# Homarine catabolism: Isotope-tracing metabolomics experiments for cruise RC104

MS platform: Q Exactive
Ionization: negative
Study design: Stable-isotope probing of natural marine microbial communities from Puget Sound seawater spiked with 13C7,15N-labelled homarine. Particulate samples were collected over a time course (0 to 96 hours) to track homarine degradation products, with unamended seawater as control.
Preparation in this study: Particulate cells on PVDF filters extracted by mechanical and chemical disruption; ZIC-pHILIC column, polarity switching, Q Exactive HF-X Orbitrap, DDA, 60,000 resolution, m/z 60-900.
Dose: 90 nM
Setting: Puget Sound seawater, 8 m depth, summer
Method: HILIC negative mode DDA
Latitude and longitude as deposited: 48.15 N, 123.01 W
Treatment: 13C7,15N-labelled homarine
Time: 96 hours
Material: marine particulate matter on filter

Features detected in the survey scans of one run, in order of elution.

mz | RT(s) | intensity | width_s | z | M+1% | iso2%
131.0350 | 996 | 7.8e4 | 20 | - | - | -
108.0190 | 996 | 4.7e4 | 27 | - | - | -
65.9972 | 996 | 4.1e4 | 22 | - | - | -
114.0183 | 996 | 2.9e4 | 33 | - | - | -
89.0131 | 996 | 1.9e4 | 40 | - | - | -
120.0190 | 996 | 1.9e4 | 39 | - | - | -
110.0346 | 998 | 8.8e4 | 27 | - | - | -
121.0394 | 998 | 5.4e4 | 25 | - | - | -
78.9577 | 998 | 4.4e4 | 102 | - | - | -
152.0454 | 998 | 2.9e4 | 21 | - | - | -
138.0297 | 998 | 2.1e4 | 29 | - | - | -
135.0300 | 998 | 1.8e4 | 8 | - | - | -
129.0293 | 998 | 1.7e4 | 22 | - | - | -
146.0541 | 998 | 1.6e4 | 14 | - | - | -
61.0006 | 999 | 1.1e5 | 22 | - | - | -
166.0533 | 999 | 3.7e4 | 283 | - | - | -
105.9346 | 999 | 1.5e4 | 47 | - | - | -
192.9092 | 1000 | 3.1e4 | 70 | - | - | -
99.0186 | 1002 | 5.9e4 | 29 | - | - | -
66.0084 | 1002 | 5.5e4 | 13 | - | - | -
76.0026 | 1002 | 2.0e4 | 17 | - | - | -
115.0499 | 1002 | 1.6e4 | 16 | - | - | -
96.9760 | 1003 | 4.1e4 | 45 | - | - | -
76.9866 | 1003 | 3.7e4 | 9 | - | - | -
161.0457 | 1003 | 1.8e4 | 15 | - | - | -
131.0814 | 1004 | 2.0e4 | 26 | - | - | -
137.0456 | 1004 | 1.5e4 | 18 | - | - | -
61.0004 | 1006 | 1.1e5 | 13 | - | - | -
125.0707 | 1006 | 1.5e4 | 25 | - | - | -
165.0182 | 1008 | 2.5e4 | 34 | - | - | -
196.9273 | 1008 | 1.8e4 | 17 | - | - | -
61.1153 | 1008 | 1.8e4 | 13 | - | - | -
135.0664 | 1008 | 1.7e4 | 32 | - | - | -
185.0823 | 1008 | 1.6e4 | 13 | - | - | -
216.0882 | 1008 | 1.5e4 | 19 | - | - | -
136.0504 | 1009 | 1.1e5 | 29 | - | - | -
122.0346 | 1009 | 1.1e5 | 6 | - | - | -
120.0554 | 1009 | 9.7e4 | 8 | - | - | -
163.0614 | 1009 | 8.9e4 | 6 | - | - | -
123.0551 | 1009 | 8.8e4 | 69 | - | - | -
